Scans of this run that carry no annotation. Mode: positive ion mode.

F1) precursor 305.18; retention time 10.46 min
TRACE, ≤ 5 % at m/z 87.27, 173.12, 205.12, 303.52, 305.21, 305.24.
MINOR, 5–20 % at m/z 122.57, 236.17, 238.91, 303.12.
DOMINANT, > 50 % at m/z 305.16.

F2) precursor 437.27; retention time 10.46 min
MINOR, 5–20 % at m/z 169.08, 184.89, 211.86, 218.92, 226.94, 285.82, 303.12, 320.86, 371.16, 388.85, 434.29, 435.28, 435.34, 437.08, 437.17.
DOMINANT, > 50 % at m/z 437.24.

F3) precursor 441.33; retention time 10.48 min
MINOR, 5–20 % at m/z 156.13, 159.73, 171.00, 177.06, 189.65, 226.95, 260.88, 265.96, 302.86, 306.89, 308.90, 337.33, 371.19, 371.25, 375.21, 377.09, 406.45, 438.24, 438.29, 438.49, 439.25, 439.28, 439.79, 441.19, 441.39, 441.44.
MAJOR, 20–50 % at m/z 441.26.
DOMINANT, > 50 % at m/z 441.30.

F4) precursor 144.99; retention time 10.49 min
MINOR, 5–20 % at m/z 47.40, 49.20, 54.47, 58.52, 104.96, 119.06, 121.93, 122.97, 123.76, 132.96, 144.98.
MAJOR, 20–50 % at m/z 105.95, 123.96, 133.96.
DOMINANT, > 50 % at m/z 103.96, 121.97, 131.96.

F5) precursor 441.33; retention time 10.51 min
MINOR, 5–20 % at m/z 135.08, 209.22, 295.98, 315.15, 323.17, 334.03, 359.21, 371.16, 386.17, 395.28, 399.24, 406.70, 409.24, 438.50, 439.27, 439.33, 439.44.
MAJOR, 20–50 % at m/z 438.23, 439.24.
DOMINANT, > 50 % at m/z 441.30.

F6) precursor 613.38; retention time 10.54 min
MINOR, 5–20 % at m/z 119.05, 133.09, 133.98, 144.08, 184.89, 198.11, 226.95, 226.98, 270.99, 272.05, 318.86, 320.85, 322.88, 355.08, 386.83, 394.08, 493.55, 534.07, 590.07, 608.96, 609.40, 610.41, 611.36, 611.60, 613.22, 613.48.
MAJOR, 20–50 % at m/z 611.42.
DOMINANT, > 50 % at m/z 613.34.

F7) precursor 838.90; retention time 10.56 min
MINOR, 5–20 % at m/z 96.06, 99.95, 129.99, 158.97, 265.96, 286.12, 321.14, 323.16, 326.88, 341.16, 360.33, 363.93, 431.91, 441.29, 480.40, 498.93, 566.89, 566.97, 575.39, 654.78, 702.94, 770.84, 771.49.
MAJOR, 20–50 % at m/z 362.93, 430.91, 634.88, 702.86.
DOMINANT, > 50 % at m/z 226.95.

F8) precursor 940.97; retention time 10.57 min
TRACE, ≤ 5 % at m/z 375.90, 465.20.
MINOR, 5–20 % at m/z 226.95, 265.96, 291.23, 317.90, 362.34, 362.92, 401.93, 435.19, 441.31, 461.91, 480.75, 498.91, 508.58, 514.35, 518.73, 522.70, 524.60, 566.89, 603.52, 622.86, 657.48, 702.86, 838.85, 873.13.
MAJOR, 20–50 % at m/z 523.60.
DOMINANT, > 50 % at m/z 522.60.

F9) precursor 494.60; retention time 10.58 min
MINOR, 5–20 % at m/z 156.98, 172.11, 191.97, 207.88, 226.23, 242.28, 249.80, 271.24, 327.17, 353.26, 356.90, 357.89, 360.22, 379.80, 422.47, 427.29, 437.24, 452.48, 473.32, 479.45, 491.20, 492.29, 492.40, 494.37, 494.41.
MAJOR, 20–50 % at m/z 226.95, 270.24.
DOMINANT, > 50 % at m/z 494.57.

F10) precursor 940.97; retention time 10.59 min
TRACE, ≤ 5 % at m/z 282.31, 292.95, 339.05, 362.92, 395.92, 427.26, 524.87, 577.51, 578.85, 613.13, 750.33, 754.72, 775.03, 816.15.
MINOR, 5–20 % at m/z 158.96, 197.98, 226.95, 297.03, 371.16, 423.18, 430.92, 441.30, 522.66, 524.60, 849.92, 871.37.
MAJOR, 20–50 % at m/z 523.60.
DOMINANT, > 50 % at m/z 522.60.

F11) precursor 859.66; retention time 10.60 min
TRACE, ≤ 5 % at m/z 78.83, 163.11, 252.88, 265.96, 312.97, 316.17, 344.85, 360.69, 439.27, 454.87, 460.32, 461.32, 474.95, 512.13, 516.88, 555.07, 558.85, 719.88, 859.42.
MINOR, 5–20 % at m/z 158.96, 226.95, 315.15, 443.30, 522.59, 523.60, 859.54.
MAJOR, 20–50 % at m/z 442.30.
DOMINANT, > 50 % at m/z 441.30.

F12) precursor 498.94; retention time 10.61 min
MINOR, 5–20 % at m/z 146.99, 174.08, 184.90, 200.21, 228.95, 252.88, 294.94, 295.19, 362.65, 362.92, 369.91, 411.27, 413.20, 430.26, 430.91, 438.31, 441.30, 455.34, 456.32, 463.27, 495.57, 496.44, 496.55, 496.83, 497.24, 497.35.
MAJOR, 20–50 % at m/z 158.96.
DOMINANT, > 50 % at m/z 226.95.

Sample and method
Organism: Cyanobacteria
MS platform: maXis
Preparation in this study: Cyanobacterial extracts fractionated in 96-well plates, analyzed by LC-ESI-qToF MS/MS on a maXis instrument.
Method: LC-ESI-qToF MS/MS, maXis
Study: Cyanobacteria
